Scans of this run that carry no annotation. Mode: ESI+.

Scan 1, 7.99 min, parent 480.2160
# +++ [>30%]
480.2133
# ++ [10-30%]
227.1210	238.9227	246.1097	280.1237	297.1253	299.1451	304.1180	331.8040	332.1339	342.4076	356.1447	371.1133	393.1713	397.1457	407.1811	415.9523	418.1755	422.1652	422.2142	435.8875	446.1669	448.1805	451.8493	454.2808	456.6976	465.1925	466.2054

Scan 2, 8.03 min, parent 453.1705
# +++ [>30%]
453.1657
# ++ [10-30%]
237.9485	250.1506	283.0760	331.3546	332.9505	350.9822	351.8963	389.4298	394.4217
# + [<10%]
153.0533	198.0763	211.1471	237.1081	274.9516	282.1125	319.1625	341.2301	359.2490	368.1441	372.1453	389.1000	393.1777	400.1418	410.8699	434.2105	438.1966	451.0627

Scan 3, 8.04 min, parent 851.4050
# +++ [>30%]
437.1934	438.1985
# ++ [10-30%]
644.0088
# + [<10%]
221.9856	335.1074	407.2112	433.9410	437.1072	437.2465	439.1917	500.4232	506.1111	576.8638	617.1765	618.1743	626.0370	658.3677	662.1417	678.7757	713.7684	716.8610	748.7636	787.3525	794.6794	809.2538	830.9734	848.1981	849.0967

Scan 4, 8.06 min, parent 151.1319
# +++ [>30%]
134.0953	135.1040
# ++ [10-30%]
136.1066	151.1306
# + [<10%]
117.0676	120.0801	136.0782	148.1125

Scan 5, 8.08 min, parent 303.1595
# +++ [>30%]
303.1573
# ++ [10-30%]
94.0794	121.0994	132.8795	159.0797	212.0011	215.9018	218.1447	220.9254	223.1495	234.9556	246.9503	258.9200
# + [<10%]
106.0837	130.8934	145.1056	171.1221	183.9087	215.1422	229.0777	229.1410	239.0858	255.2186	255.9440	264.9495	275.1562	279.1054	284.9777

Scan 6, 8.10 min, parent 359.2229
# +++ [>30%]
359.2193
# ++ [10-30%]
324.0843	357.2040
# + [<10%]
101.9493	155.0838	172.9415	201.9322	215.9164	222.9177	232.0513	254.9261	264.0788	277.1571	277.7439	297.0533	299.1975	300.9592	301.9059	308.0891	316.0060	318.2956	330.3917	335.1147	338.0869	339.0866	344.2662	346.0591	349.0015

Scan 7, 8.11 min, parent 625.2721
# +++ [>30%]
622.0278	623.0280
# ++ [10-30%]
540.0052
# + [<10%]
212.9124	229.9222	243.9451	247.9290	269.9355	289.9432	291.9365	292.9277	331.9465	333.9501	351.9568	393.9658	413.9717	414.9756	455.9874	456.9927	475.9889	477.9872	478.9950	541.0074	558.0211	602.0140

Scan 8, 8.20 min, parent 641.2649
# +++ [>30%]
179.9067	182.0485	267.1147	281.0914	309.1274	323.1035	327.1350	355.1257	600.5529	641.2571
# ++ [10-30%]
227.1271	231.9544	237.0959	279.1155	287.1253	298.8397	310.1263	330.0591	336.4058	381.1873	384.1851	428.1468	432.8847	563.6807	566.2177	582.2637	597.2313	602.0316

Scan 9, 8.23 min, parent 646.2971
# +++ [>30%]
644.0092
# ++ [10-30%]
462.2017
# + [<10%]
182.0807	234.0871	280.1272	327.1873	359.8480	367.2245	412.1176	428.1030	435.1816	448.9309	464.2209	494.2293	496.1098	510.1398	511.7053	526.8978	541.6034	581.2408	583.8206	597.0952	613.2567	614.2687	616.1779	617.2150	629.7175	642.6380

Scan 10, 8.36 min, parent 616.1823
# +++ [>30%]
557.1624	616.1751
# ++ [10-30%]
558.1653
# + [<10%]
194.0081	263.0934	335.1512	360.0670	375.1862	387.1946	434.2148	436.2036	439.4976	470.1241	477.2189	496.1529	498.1429	499.1526	540.0163	542.1483	546.0871	555.1681	556.1835	559.1732	562.7502	596.1083	613.2401	613.2712	614.1785

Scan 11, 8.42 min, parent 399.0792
# +++ [>30%]
179.0020	197.0132	399.0772
# ++ [10-30%]
105.0327	149.0589	160.9869	161.9896	165.1253	168.9008	180.0054	184.9465	215.0226	219.0863	229.9280	258.9264	267.9480	295.1117	311.9455	319.9844	336.8694	341.1971	342.0836	342.9234	346.0114	357.9968	377.0092	377.9929	379.1152

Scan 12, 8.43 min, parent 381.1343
# +++ [>30%]
381.1306
# ++ [10-30%]
149.0594	161.9921	167.1441	192.9891	196.9716	197.1252	214.9321	240.8956	244.9061	255.1010	282.9154	304.9220	307.2723	317.8626	325.1099	325.1780	325.2122	326.0902	331.2134	341.2193	341.9917	342.2273	343.2257	344.3882	360.0406	360.2521	369.0078

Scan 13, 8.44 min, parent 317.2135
# +++ [>30%]
149.0586
# ++ [10-30%]
105.0331	150.0625	299.1582	317.2095
# + [<10%]
149.0250	156.9533	160.9275	161.0891	177.0405	193.0391	200.9888	215.0547	215.0956	217.1553	231.1761	233.1623	243.1744	244.1188	246.9722	250.0625	266.9651	274.9517	291.2271	299.2000	301.2148	315.1505	315.1873

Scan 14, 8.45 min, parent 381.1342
# +++ [>30%]
381.1308
# ++ [10-30%]
149.0592	194.9851	251.0737	271.9864	285.9495	295.1869	298.8603	306.9444	341.1420	343.1298	360.0330	378.9989
# + [<10%]
181.0295	197.8831	247.9292	259.0129	266.9195	275.8830	287.8947	302.9685	313.2068	332.0143	341.0170	342.0100	357.0935	361.0192	377.9613

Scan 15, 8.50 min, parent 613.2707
# +++ [>30%]
557.1593	558.1630
# ++ [10-30%]
498.1565	555.1576	611.2426
# + [<10%]
174.0504	197.9924	213.9703	281.1352	308.1729	325.1170	330.1530	341.1126	355.1969	360.0632	362.8025	393.8094	394.8290	400.9464	437.0643	470.1240	498.5952	507.2245	554.2982	569.0230	571.5990	581.2313	587.2397

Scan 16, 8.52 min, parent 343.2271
# +++ [>30%]
341.2046	343.2231
# ++ [10-30%]
101.9473	111.1149	154.9277	163.0775	172.8237	201.9294	203.9622	218.9037	244.9465	280.1737	282.9087	293.9402	323.2346	338.9840
# + [<10%]
113.9650	178.0084	226.1653	239.1012	256.1860	276.8922	286.7915	291.2780	294.9612	297.9115	313.1751	315.1045

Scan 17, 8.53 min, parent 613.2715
# +++ [>30%]
557.1616
# ++ [10-30%]
555.1710	558.1643
# + [<10%]
135.0031	154.0842	231.1216	273.1298	281.1326	282.1359	332.7654	382.8326	393.2054	405.2738	410.1926	413.1767	460.8795	498.1400	531.1960	554.1577	556.1674	557.2318	557.2888	557.4843	561.0471	571.1566	597.2458	611.2565	613.2715

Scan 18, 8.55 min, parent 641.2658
# +++ [>30%]
476.1814	641.2570
# ++ [10-30%]
161.0411	283.1061	284.1133	297.1212	343.1279	344.1311	416.1601	458.1644	477.1794	478.1852	494.1888	566.2267	581.2371	609.2283	610.2379
# + [<10%]
323.1265	329.1175	355.1293	392.2036	398.1597	413.4437	414.1824	430.1760	463.1809	521.2142	591.2235

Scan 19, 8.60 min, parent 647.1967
# +++ [>30%]
644.0075	645.0061
# ++ [10-30%]
420.4454	447.2204	482.5549	562.6886	570.0107	581.2343	613.2611	614.2699	647.1898
# + [<10%]
112.9983	349.9986	352.1577	354.1623	380.8608	403.1810	437.2348	479.0028	507.3924	521.2054	525.0172	553.1293	572.1842	577.0407	604.1802	639.6495	644.3340

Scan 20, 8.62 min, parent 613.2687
# +++ [>30%]
557.1632
# ++ [10-30%]
498.1394	558.1659	613.2603
# + [<10%]
135.0031	286.1279	325.1779	339.0756	388.1663	409.0244	415.1556	421.9935	435.2147	450.9233	475.8763	481.0959	485.1306	520.2083	528.1227	542.1410	543.1358	551.2521	555.1703	556.4744	565.9650	581.2363	582.1963	611.2452

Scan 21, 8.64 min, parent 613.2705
# +++ [>30%]
557.1578	558.1670
# ++ [10-30%]
335.1220	458.8693	498.1446	555.1553	556.1744	557.1084
# + [<10%]
259.1346	312.9250	334.8853	371.1171	374.1637	377.1260	389.8188	392.9016	429.0793	442.3015	496.2028	497.1475	522.2075	525.1997	541.1962	556.7186	557.3856	593.2496	597.2652	611.1778

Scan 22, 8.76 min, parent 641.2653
# +++ [>30%]
344.1746	358.1478	386.1861	641.2565
# ++ [10-30%]
107.9682	128.9494	155.0517	174.0793	202.1190	287.1288	316.1442	323.1965	328.1348	332.1768	345.1797	359.1538	387.1949	394.9043	404.1987	430.1785	431.1775	432.4583	443.8433	520.9896	524.9081	549.1999	565.5156	623.2396

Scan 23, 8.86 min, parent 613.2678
# +++ [>30%]
498.1498	557.1620
# ++ [10-30%]
113.9439	241.1305	257.9380	283.1432	301.1536	327.1358	330.9818	343.2148	376.9987	391.9438	418.1967	478.8115	495.7554	503.2099	504.2238	512.1693	518.2224	539.0087	553.8815	555.1769	556.1696	557.1040	558.0214	558.1700	565.8754	611.3552

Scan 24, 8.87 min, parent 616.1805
# +++ [>30%]
557.1621	616.1760
# ++ [10-30%]
544.1546	555.1656	558.1691	559.1764	613.2631	614.1841
# + [<10%]
119.9589	151.0264	196.0844	198.1213	241.1290	271.1142	280.8939	300.2072	451.9469	498.1464	500.4903	510.7920	511.3679	521.2304	539.9933	543.1390	580.5795	581.2389	589.6345	614.2817

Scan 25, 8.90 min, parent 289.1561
# +++ [>30%]
289.1531
# ++ [10-30%]
173.1301	233.0902	287.1959
# + [<10%]
101.9500	119.0886	136.9293	153.0632	159.1174	173.0960	175.9196	177.0260	181.9895	197.1504	210.9853	213.1299	214.0752	227.9167	234.0841	251.0991	254.0659	261.2149	264.9821	273.8864	277.8170	287.1591	287.2333

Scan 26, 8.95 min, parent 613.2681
# +++ [>30%]
557.1591	558.1702
# ++ [10-30%]
184.1112	225.1071	253.0929	255.1456	281.1313	282.1304	283.1364	339.1894	343.2148	356.0789	374.1369	384.1696	384.8564	387.1751	460.8882	463.2068	484.1303	490.2054	495.1971	498.1584	506.4920	563.2272	565.1796	581.2413	583.2535	613.2632

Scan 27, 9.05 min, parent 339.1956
# +++ [>30%]
339.1925
# ++ [10-30%]
213.9267	258.2416	308.0019	337.0987
# + [<10%]
101.9473	130.0614	135.0078	161.8959	165.0000	166.9306	179.0721	186.9086	210.9044	213.0863	225.0563	247.1193	255.1328	256.2180	265.1343	270.9732	275.0972	282.9088	291.0981	295.1938	323.0391	328.1348	337.1728

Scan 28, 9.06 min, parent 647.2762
# +++ [>30%]
644.0113	645.0120
# ++ [10-30%]
135.0101	248.1967	262.0840	271.1075	341.1989	351.1316	357.1801	430.1809	496.9569	508.1640	540.9417	548.5176	571.3470	597.8589	599.5585	615.2532	617.2546	645.2794	647.2807
# + [<10%]
243.8919	326.1514	528.1778	553.2552	562.2122	581.8028	611.5077

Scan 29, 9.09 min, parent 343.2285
# +++ [>30%]
341.2066
# ++ [10-30%]
101.9473	115.0576	132.0069	132.0961	133.1022	135.0009	141.0706	142.0959	157.1004	163.0730	187.1563	189.0232	206.9491	212.9469	247.8551	258.9330	259.2341	263.9626	267.1050	282.1960	297.9769	301.1389	307.9774	308.1556	318.9316	322.9068	323.2252

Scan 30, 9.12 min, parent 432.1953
# +++ [>30%]
389.1749	432.1913
# ++ [10-30%]
226.1056	251.1125	314.1250	316.1444	329.1226	330.1603	344.1750	345.1879	371.1425	372.1629	386.1799	387.1548	388.1643	405.1592	405.1956	414.1800	415.1824	423.1708
# + [<10%]
148.0742	171.0962	173.0777	223.1199	235.1327	240.9845	359.1182	416.2043

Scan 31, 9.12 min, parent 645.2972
# +++ [>30%]
182.0486	232.8738	243.9385	252.0998	326.1227	328.8743	360.1691	360.2560	367.0340	370.1502	372.1642	390.9594	412.1731	429.3682	445.1901	446.1956	449.2179	463.2112	522.2078	546.8363	580.7234	595.2549	596.2734	613.2632	628.2575	643.3873
# ++ [10-30%]
536.2440	624.0373

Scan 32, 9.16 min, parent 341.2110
# +++ [>30%]
341.2087
# ++ [10-30%]
260.8997
# + [<10%]
91.0560	104.0600	122.1090	145.0169	193.9971	197.0861	213.1357	215.1423	224.8683	239.1197	252.1408	265.1278	267.1310	280.0905	294.9613	297.1220	300.1968	301.1492	301.2079	314.2997	321.0177	321.2424	323.2037	332.0978	339.1962	339.3396

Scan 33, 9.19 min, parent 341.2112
# +++ [>30%]
341.2067
# ++ [10-30%]
195.1214	211.9346	226.9323	275.1036	303.9081	306.0421	309.9960	314.9069	317.9124	338.0651
# + [<10%]
211.0923	219.2662	244.9217	255.2060	277.9530	296.9300	297.9116	299.1667	300.1382	315.8717	322.3098	323.1965	325.9717	331.2099	339.1051	339.1987	339.2920

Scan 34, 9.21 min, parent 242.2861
# +++ [>30%]
242.2836
# ++ [10-30%]
209.1134
# + [<10%]
101.0331	109.0997	114.9573	115.9774	127.1523	158.8891	163.1112	172.1025	180.1738	180.9091	182.1668	187.0012	198.1073	198.1437	201.1639	202.9348	205.1892	207.0493	209.7643	213.8948	221.1534	223.1199	229.0569	233.0500	240.1303	240.1995

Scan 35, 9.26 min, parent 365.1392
# +++ [>30%]
365.1362
# ++ [10-30%]
323.1931
# + [<10%]
125.0560	131.0940	138.0472	160.9306	174.0873	186.9006	188.0205	194.0000	210.9363	220.9286	231.1067	252.9253	255.9411	261.2826	271.1635	277.1773	281.9223	300.0074	302.1138	303.1108	318.1184	320.9537	329.9761	331.2608	344.9315	351.2922

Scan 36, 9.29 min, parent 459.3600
# +++ [>30%]
459.3547
# + [<10%]
101.9474	112.0758	139.9548	162.9817	213.0632	225.9890	278.0992	282.1864	291.7914	310.8482	310.9254	339.2996	366.0626	390.9990	402.8859	412.1907	414.0753	419.2474	422.3047	430.2060	433.8711	436.2206	438.1764	448.4929	449.1802	453.2300	455.1386

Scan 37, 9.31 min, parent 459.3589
# +++ [>30%]
459.3535
# ++ [10-30%]
339.3912	403.0936	419.2510	456.2665
# + [<10%]
120.9660	199.0890	216.8769	238.0716	258.9683	265.9745	270.7408	312.0423	334.0085	349.0800	353.2008	359.9502	402.1791	416.9031	419.8707	420.2582	424.9385	426.4865	434.4433	444.1119	456.1836	456.7749	457.0469

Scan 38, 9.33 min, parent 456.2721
# +++ [>30%]
456.2677
# ++ [10-30%]
137.1320	146.9985	165.0870	233.1837	237.8720	265.1117	269.8900	289.0813	395.8858	422.0472	426.3180	436.2164	440.2825	454.1707
# + [<10%]
134.1006	171.0597	223.8697	337.8603	342.2054	355.1859	380.1275	386.0209	403.2254	410.9106	436.1788	453.7384	454.2642

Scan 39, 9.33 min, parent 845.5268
# +++ [>30%]
845.5245
# ++ [10-30%]
224.1318	235.1663	313.2140	528.2557	620.7704	638.7947	641.7053	813.4324	815.2952
# + [<10%]
348.9609	351.2212	396.9716	462.1025	466.2015	468.8091	505.3015	535.8992	583.8594	592.8817	602.0172	632.3124	706.8948	772.3808	790.0639	806.9858	816.0170	818.9076

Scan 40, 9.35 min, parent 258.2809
# +++ [>30%]
258.2799
# ++ [10-30%]
121.9485	140.9146	142.9632	162.9460	196.0064	214.1510	219.2075
# + [<10%]
112.9899	137.0248	156.0943	177.1651	180.9466	186.8978	187.0039	192.9065	203.1787	218.9333	235.8902	237.1144	240.2783	251.0770

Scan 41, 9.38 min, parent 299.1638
# +++ [>30%]
299.1612
# ++ [10-30%]
257.2469	276.1378
# + [<10%]
114.0990	131.0030	140.9170	154.9997	155.0790	181.0992	196.0816	202.9518	214.9614	215.9195	217.1026	219.0246	230.1938	232.9335	238.9505	239.2332	258.2789	258.9394	259.9459	261.1248	264.0564	275.2555	280.0373	281.1966	293.1186

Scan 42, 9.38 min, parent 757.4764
# +++ [>30%]
757.4700
# + [<10%]
149.0178	223.9084	279.2186	345.4084	358.1550	409.0851	415.1534	416.8948	452.3023	537.1483	576.9019	579.2615	583.0613	614.6862	618.8380	623.9080	642.9107	644.8044	645.0015	648.9753	671.1601	691.2040	692.8480	718.1516	747.4849	754.8539	755.7017

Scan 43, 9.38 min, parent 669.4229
# +++ [>30%]
669.4175
# ++ [10-30%]
653.2511
# + [<10%]
115.0811	135.0078	143.0608	199.0917	287.0276	362.2608	411.1526	420.3396	434.2067	452.1034	457.4595	459.1125	465.1776	466.2057	480.2012	486.4540	544.2007	557.1509	564.1912	579.2184	599.8997	609.2608	622.0065	641.0748	659.5942	660.0850

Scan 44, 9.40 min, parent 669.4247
# +++ [>30%]
669.4177
# + [<10%]
171.0642	182.0512	200.0954	230.1031	285.0014	294.1108	298.1692	299.1425	359.0029	365.1376	385.1414	397.7966	408.8475	465.1906	480.2073	482.8087	513.8640	532.1415	533.1365	560.8210	590.2048	606.2166	621.2245	622.0292	630.1923	640.9894	653.2561

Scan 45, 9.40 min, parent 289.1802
# +++ [>30%]
289.1779
# ++ [10-30%]
185.1009
# + [<10%]
123.1159	128.0605	130.0750	132.9530	133.1010	147.1433	168.8880	188.9220	204.1499	214.0868	225.0026	235.1693	235.9818	239.1751	242.0832	245.9443	250.1129	258.8625	259.0066	263.9722	270.0207	271.2176	287.1186	287.1523	287.1994	287.3182

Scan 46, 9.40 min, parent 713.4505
# +++ [>30%]
713.4417
# + [<10%]
147.9967	226.9412	241.1335	243.1185	262.0937	313.1998	359.2552	360.1652	391.1206	395.9292	427.0043	470.0637	478.8942	515.1777	545.5478	556.4089	585.0427	585.0957	588.7166	610.2632	616.5971	622.0898	626.9588	627.3027	664.0176	665.2028	665.7983

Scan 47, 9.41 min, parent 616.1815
# +++ [>30%]
558.1592	616.1809
# ++ [10-30%]
207.0292	208.1676	270.9863	317.0542	339.1943	341.9586	387.9077	391.9919	406.2160	409.2138	455.1510	466.0423	498.1412	534.1542	537.9741	548.8298	555.1796	557.1086	557.1559	557.3434	559.1538	565.1227	568.9424	577.1223	597.2411	598.2823

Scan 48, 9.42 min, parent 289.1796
# +++ [>30%]
112.9222	119.0821	129.0669	143.0917	147.0806	159.1149	162.9079	177.0114	182.1076	186.0960	188.1514	188.9193	206.9863	208.9091	208.9436	229.1984	231.8999	233.0651	233.1867	249.0911	255.1138	265.0728	267.0920	269.1879	269.2234	277.9630	286.3102	287.1891

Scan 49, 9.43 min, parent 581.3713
# +++ [>30%]
581.3632
# + [<10%]
127.0400	183.1027	230.1152	243.1248	257.1458	293.0265	324.1955	340.8187	347.1786	364.8563	375.1924	378.2323	386.1381	402.9536	416.9597	458.1067	474.5750	492.1416	494.1348	496.9347	497.8624	512.8721	519.0018	536.1294	547.3530	579.3812	579.8555

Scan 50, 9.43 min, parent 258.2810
# +++ [>30%]
258.2786
# + [<10%]
128.8997	132.9507	138.9699	149.1344	161.1346	172.1024	175.0022	187.0256	205.1179	212.2099	212.8685	213.9791	214.9117	215.1773	217.1553	219.1129	219.2131	219.9445	221.2332	223.0069	223.9620	234.1084	235.0170	235.9054	236.8570	243.2117	252.9410

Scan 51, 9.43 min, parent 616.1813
# +++ [>30%]
616.1766
# ++ [10-30%]
184.0572	224.8623	252.9347	262.9321	270.9241	290.1854	295.2143	338.2005	354.0801	394.4536	394.9478	455.1892	459.3940	466.9278	498.1543	499.1583	512.4440	520.7670	534.8077	543.1658	556.1837	557.1625	558.1678	568.8618	572.5893	596.3320	613.2561

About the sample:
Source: Actinomyces naeslundii
Acquired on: maXis
Material: bacterial culture extract
Medium: SHI medium
Time: 5 h
Study: Actinomyces naeslundi oral isolate
Accession: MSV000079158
